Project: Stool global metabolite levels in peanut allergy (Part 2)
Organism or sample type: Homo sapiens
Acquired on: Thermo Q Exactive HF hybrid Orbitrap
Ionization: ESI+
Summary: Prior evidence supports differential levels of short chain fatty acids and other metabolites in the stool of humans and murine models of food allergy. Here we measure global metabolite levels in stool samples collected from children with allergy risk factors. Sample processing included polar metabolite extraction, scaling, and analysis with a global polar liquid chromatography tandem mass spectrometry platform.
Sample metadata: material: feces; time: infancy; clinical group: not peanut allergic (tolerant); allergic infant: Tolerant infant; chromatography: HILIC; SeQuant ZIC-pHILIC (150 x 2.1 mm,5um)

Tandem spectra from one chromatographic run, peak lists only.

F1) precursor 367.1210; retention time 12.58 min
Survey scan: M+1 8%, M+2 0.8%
mz,intensity
205.0684,14
367.1209,100

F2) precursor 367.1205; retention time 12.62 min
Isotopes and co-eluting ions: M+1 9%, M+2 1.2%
mz,intensity
205.0686,13
367.1210,100

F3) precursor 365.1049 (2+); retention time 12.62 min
mz,intensity
78.6904,1
96.2263,1
153.4464,1
185.0424,2
203.0526,8
365.1056,100

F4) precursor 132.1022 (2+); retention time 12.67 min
mz,intensity
69.0707,5
76.0836,4
79.3192,4
79.3238,4
79.4267,4
86.0971,100
86.7576,5
104.9775,4
138.5596,4
154.3042,4

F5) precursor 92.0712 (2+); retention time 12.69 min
mz,intensity
56.0504,10
58.9351,6
72.8476,6
74.0608,100
75.9727,6
75.9773,6
77.9418,6
79.2998,7
79.3176,6
92.0713,40

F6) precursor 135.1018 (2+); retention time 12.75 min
mz,intensity
73.0656,100
75.5908,24
75.6318,23
78.9556,24
82.4625,23
82.5034,22
86.3030,22
94.7757,22
99.0642,22
131.7052,22

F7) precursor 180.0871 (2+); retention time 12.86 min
mz,intensity
56.9657,21
97.9918,7
98.0609,15
99.0446,14
116.0708,6
117.0548,29
134.0816,29
144.0656,22
162.0761,56
180.0874,100

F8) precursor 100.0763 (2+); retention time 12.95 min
mz,intensity
55.0549,2
56.0504,32
69.4545,2
72.0815,3
75.4910,2
78.8059,2
82.0659,5
83.0860,5
94.5303,2
100.0762,100

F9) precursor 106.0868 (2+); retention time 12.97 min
mz,intensity
60.0452,33
69.7215,6
70.0659,81
75.7684,5
75.7730,6
79.1019,5
82.6550,5
88.0763,100
90.5322,5
106.0867,95

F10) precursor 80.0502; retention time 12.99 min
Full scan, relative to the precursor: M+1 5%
mz,intensity
53.0394,2
80.0502,100

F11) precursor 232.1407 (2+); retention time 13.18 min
mz,intensity
60.0565,4
70.0659,30
100.0510,5
116.0708,6
158.0926,7
172.1084,4
173.0927,4
175.1189,6
215.1133,10
232.1406,100

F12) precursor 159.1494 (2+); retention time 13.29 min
mz,intensity
71.0500,5
72.0816,49
74.8093,2
85.3492,2
85.4362,2
86.0973,2
89.4070,2
100.0763,5
142.1227,100
159.1491,49
